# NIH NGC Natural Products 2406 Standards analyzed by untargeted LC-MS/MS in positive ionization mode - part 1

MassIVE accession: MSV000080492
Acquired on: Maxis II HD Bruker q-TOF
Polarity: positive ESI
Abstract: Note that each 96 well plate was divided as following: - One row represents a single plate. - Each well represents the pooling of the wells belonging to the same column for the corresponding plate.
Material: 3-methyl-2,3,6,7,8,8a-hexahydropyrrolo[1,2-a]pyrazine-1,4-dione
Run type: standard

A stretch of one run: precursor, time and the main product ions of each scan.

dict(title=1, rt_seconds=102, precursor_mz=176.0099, data={86.0005: 29, 95.0089: 100, 96.8918: 7, 97.8744: 8, 98.1240: 9, 104.0150: 77, 108.9957: 10, 116.0060: 72, 116.9966: 11, 125.0093: 19})

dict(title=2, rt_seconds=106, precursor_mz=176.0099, data={69.9884: 7, 76.0555: 6, 76.9920: 8, 85.9772: 8, 86.0035: 47, 86.9985: 12, 95.0088: 100, 95.1216: 11, 96.0006: 12, 104.0149: 58, 107.0528: 7, 107.9909: 12, 108.1202: 5, 116.0070: 31, 125.0084: 11, 138.9703: 5, 146.0068: 20, 155.0124: 8})

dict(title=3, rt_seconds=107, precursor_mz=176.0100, data={76.9983: 7, 79.0227: 10, 86.0036: 36, 86.9902: 6, 94.9800: 5, 95.0097: 100, 96.0041: 9, 99.0058: 3, 104.0140: 53, 104.1418: 4, 105.0124: 8, 107.0013: 4, 109.9861: 4, 116.0067: 30, 116.1383: 6, 118.9483: 5, 125.0116: 13, 146.0073: 12})

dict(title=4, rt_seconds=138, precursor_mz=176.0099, data={76.9935: 5, 86.0041: 10, 87.0019: 9, 95.0103: 100, 95.9937: 5, 96.0086: 14, 101.9897: 3, 104.0132: 43, 105.0114: 4, 108.9959: 4, 116.0075: 18, 116.9932: 4, 120.9626: 4, 125.0104: 10, 136.9615: 5, 137.0069: 4, 146.0070: 12, 153.9280: 3})

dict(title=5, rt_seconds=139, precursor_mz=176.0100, data={76.9966: 11, 86.0043: 45, 86.9924: 9, 95.0070: 100, 95.0634: 4, 96.0023: 18, 97.0069: 3, 104.0151: 70, 109.0261: 5, 116.0042: 16, 118.9939: 11, 125.0125: 13, 134.9746: 4, 137.0014: 9, 146.0118: 10})

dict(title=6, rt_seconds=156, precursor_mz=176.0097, data={74.9725: 3, 76.9952: 2, 77.9881: 3, 86.0047: 29, 86.9956: 5, 94.9463: 3, 94.9855: 4, 95.0086: 100, 96.0029: 6, 98.9846: 2, 104.0145: 26, 105.0181: 6, 116.0051: 14, 119.8793: 3, 119.9971: 3, 125.0117: 19, 146.0101: 9, 152.9826: 3})

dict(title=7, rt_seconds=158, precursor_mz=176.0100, data={76.9955: 5, 77.9934: 7, 86.0031: 30, 86.9929: 7, 87.9312: 3, 95.0089: 100, 95.9994: 18, 96.0174: 4, 97.9892: 4, 104.0132: 45, 105.0081: 2, 107.0027: 2, 107.0573: 5, 116.0051: 28, 136.9506: 3, 146.0059: 10})

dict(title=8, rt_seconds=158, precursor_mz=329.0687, data={78.0106: 8, 151.9979: 7, 170.0143: 6, 172.0499: 7, 188.9279: 5, 198.0126: 5, 200.0347: 6, 239.0341: 8, 257.0467: 17, 258.0603: 9, 271.0716: 5, 285.0332: 6, 286.0363: 5, 288.2002: 6, 297.0571: 9, 313.0409: 23, 314.0436: 100, 315.0432: 21})

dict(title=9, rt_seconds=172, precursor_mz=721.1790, data={286.0484: 2, 301.0722: 6, 303.0512: 5, 310.0490: 5, 313.0358: 3, 328.0595: 5, 329.0660: 2, 331.0472: 12, 345.0613: 2, 346.0710: 11, 347.0743: 2, 361.0947: 100, 362.0980: 16})

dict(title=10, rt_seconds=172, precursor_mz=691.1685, data={270.0670: 5, 273.0428: 14, 285.0450: 5, 286.0471: 6, 301.0357: 27, 314.0523: 6, 315.0486: 7, 316.0602: 59, 317.0623: 6, 328.0597: 5, 331.0833: 100, 332.0537: 9, 332.0905: 18, 346.0728: 10, 355.0526: 6, 361.0941: 99, 362.1064: 8, 363.0953: 5})

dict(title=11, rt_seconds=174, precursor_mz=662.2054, data={263.0699: 2, 277.0867: 20, 278.0918: 3, 281.0826: 8, 287.0714: 3, 305.0825: 83, 306.0859: 15, 323.0934: 100, 324.0967: 14})

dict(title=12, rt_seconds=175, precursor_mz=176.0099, data={76.9963: 11, 86.0009: 20, 95.0096: 100, 96.0132: 12, 96.0889: 5, 103.9876: 8, 104.0133: 54, 104.0674: 14, 115.9869: 6, 116.0042: 19, 122.9968: 6, 146.0063: 22})
